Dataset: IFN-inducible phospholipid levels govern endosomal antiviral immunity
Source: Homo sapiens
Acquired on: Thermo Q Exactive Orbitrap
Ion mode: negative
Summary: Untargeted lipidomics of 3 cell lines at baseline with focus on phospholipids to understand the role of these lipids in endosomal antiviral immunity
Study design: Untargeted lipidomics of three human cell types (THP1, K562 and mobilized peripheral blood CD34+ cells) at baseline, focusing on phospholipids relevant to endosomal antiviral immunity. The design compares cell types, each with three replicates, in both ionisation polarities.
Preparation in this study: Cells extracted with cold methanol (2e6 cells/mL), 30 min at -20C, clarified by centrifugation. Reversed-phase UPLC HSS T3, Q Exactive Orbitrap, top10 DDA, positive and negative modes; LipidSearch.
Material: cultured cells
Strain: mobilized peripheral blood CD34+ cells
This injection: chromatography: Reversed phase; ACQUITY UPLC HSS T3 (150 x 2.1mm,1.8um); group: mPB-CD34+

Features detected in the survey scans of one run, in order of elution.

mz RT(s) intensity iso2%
219.879 930 2.3e4 -
216.929 930 2.2e4 -
186.888 930 2.0e4 -
192.890 930 2.0e4 -
162.888 930 1.8e4 -
174.947 930 1.6e4 -
260.977 930 1.5e4 -
221.879 930 1.5e4 -
360.972 930 1.4e4 -
238.897 930 1.3e4 -
346.057 930 1.1e4 -
184.986 930 9.2e3 -
385.949 930 7.8e3 -
179.014 930 7.7e3 -
456.848 930 7.6e3 -
302.904 930 6.1e3 -
278.933 930 5.7e3 -
482.963 930 5.1e3 -
344.901 930 4.7e3 -
362.842 930 4.4e3 -
268.237 930 4.1e3 -
268.943 931 2.3e4 -
189.889 931 2.2e4 -
224.881 931 2.0e4 -
298.933 931 2.0e4 -
216.880 931 1.9e4 -
218.878 931 1.7e4 -
424.901 931 1.2e4 -
232.894 931 1.2e4 -
611.147 931 1.2e4 -
194.947 931 1.1e4 -
166.975 931 1.1e4 -
286.935 931 1.1e4 -
380.936 931 8.9e3 -
284.917 931 8.5e3 -
506.903 931 8.1e3 -
207.009 931 6.9e3 -
163.890 931 6.7e3 -
462.857 931 6.1e3 -
500.812 931 6.0e3 -
256.855 931 3.8e3 -
342.897 933 2.3e4 -
164.957 933 2.2e4 -
347.041 933 1.9e4 -
336.889 933 1.5e4 -
446.966 933 1.4e4 -
358.871 933 1.3e4 -
320.915 933 1.1e4 -
384.948 933 1.1e4 -
176.936 933 1.0e4 -
478.830 933 8.1e3 -
440.874 933 7.5e3 -
354.959 933 7.3e3 -
220.914 933 7.2e3 -
232.966 933 7.1e3 -
388.951 933 6.6e3 -
382.948 933 6.1e3 -
522.878 933 5.1e3 -
462.940 933 6.2e3 -
351.959 933 4.9e3 -
667.067 933 4.8e3 -
492.888 933 4.5e3 -
325.313 933 4.4e3 -
269.177 933 3.7e3 -
352.958 934 6.5e3 -
198.918 935 1.1e4 -
380.853 935 7.0e3 -
311.170 935 5.7e3 -
159.939 935 4.6e3 -
167.020 936 6.6e3 -
236.888 936 5.7e3 -
314.970 936 5.5e3 -
255.248 936 5.0e3 -
237.150 936 3.8e3 -
227.042 937 1.2e4 -
193.098 937 3.9e3 -
270.944 939 7.2e3 -
367.937 939 6.2e3 -
172.142 939 3.9e3 -
150.067 940 1.3e4 -
468.947 940 4.6e3 -
280.922 940 4.1e3 -
286.975 941 7.4e3 -
362.856 941 4.0e3 -
455.016 943 4.0e3 -
338.837 943 3.8e3 -
150.067 943 1.9e4 -
222.125 943 4.0e3 -
195.139 943 3.9e3 -
270.088 944 5.2e3 -
314.970 946 4.3e3 -
360.937 946 3.8e3 -
366.920 946 3.7e3 -
237.187 946 4.0e3 -
237.150 946 3.7e3 -
311.224 947 4.0e3 -
200.137 947 3.8e3 -
262.956 948 4.2e3 -
243.954 949 7.1e3 -
193.087 949 4.1e3 -
161.045 949 3.9e3 -
150.067 949 1.6e4 -
325.313 949 4.3e3 -
155.046 949 3.7e3 -
248.141 950 4.9e3 -
231.125 951 3.8e3 -
181.947 952 1.3e4 -
206.094 952 4.4e3 -
1465.970 954 4.6e3 -
193.110 954 3.9e3 -
170.046 954 3.7e3 -
184.061 954 3.7e3 -
221.130 954 3.7e3 -
255.161 955 4.1e3 -
786.532 955 3.7e3 -
304.941 956 7.8e3 -
163.062 957 5.0e3 -
150.067 957 1.7e4 -
285.933 959 8.7e3 -
258.914 959 8.5e3 -
150.067 959 1.9e4 -
205.160 959 4.3e3 -
588.907 959 4.2e3 -
166.993 960 3.8e3 -
210.067 960 5.0e3 -
221.082 960 3.9e3 -
484.838 961 4.1e3 -
161.045 961 3.7e3 -
271.086 962 4.5e3 -
169.050 963 4.4e3 -
285.208 963 4.2e3 -
196.109 963 3.8e3 -
302.904 963 3.7e3 -
195.103 964 4.5e3 -
309.281 964 3.8e3 -
239.913 964 3.7e3 -
150.067 965 2.1e4 -
282.209 965 4.0e3 -
166.062 965 4.0e3 -
270.093 965 3.9e3 -
204.971 965 8.8e3 -
400.855 965 3.7e3 -
1465.971 966 4.4e3 -
215.094 966 3.9e3 -
274.888 966 3.8e3 -
456.849 966 3.7e3 -
325.313 966 4.3e3 -
484.838 966 4.1e3 -
170.118 967 4.3e3 -
232.062 967 3.9e3 -
152.035 969 4.2e3 -
345.871 969 3.7e3 -
265.218 969 3.7e3 -
268.237 969 4.2e3 -
231.125 970 4.5e3 -
158.893 971 1.9e4 -
340.918 971 5.2e3 -
171.077 971 3.7e3 -
211.146 971 3.7e3 -
193.087 972 4.6e3 -
150.067 974 1.9e4 -
255.247 974 4.7e3 -
212.104 975 4.1e3 -
265.218 975 4.0e3 -
310.936 975 3.8e3 -
331.001 976 4.0e3 -
1465.970 976 4.6e3 -
236.105 977 4.1e3 -
163.062 979 4.4e3 -
185.093 979 3.9e3 -
269.177 979 3.7e3 -
223.083 980 4.5e3 -
228.169 980 4.4e3 -
196.902 981 4.1e3 -
195.103 981 4.0e3 -
165.055 981 3.9e3 -
150.067 981 1.8e4 -
164.083 981 1.7e4 -
158.893 981 1.5e4 -
161.894 982 1.5e4 -
1281.002 983 3.8e3 -
232.062 984 4.2e3 -
1380.995 986 4.1e3 -
160.975 987 4.0e3 -
150.067 987 2.0e4 -
247.019 988 3.7e3 -
150.067 989 1.6e4 -
150.067 992 1.7e4 -
255.247 993 4.5e3 -
194.989 996 3.8e3 -
231.125 996 3.7e3 -
250.146 996 4.1e3 -
331.001 996 4.1e3 -
195.139 997 3.9e3 -
1365.977 997 6.1e3 -
418.883 997 4.1e3 -
251.115 998 3.9e3 -
150.067 998 1.8e4 -
211.145 998 4.3e3 -
410.989 1000 3.9e3 -
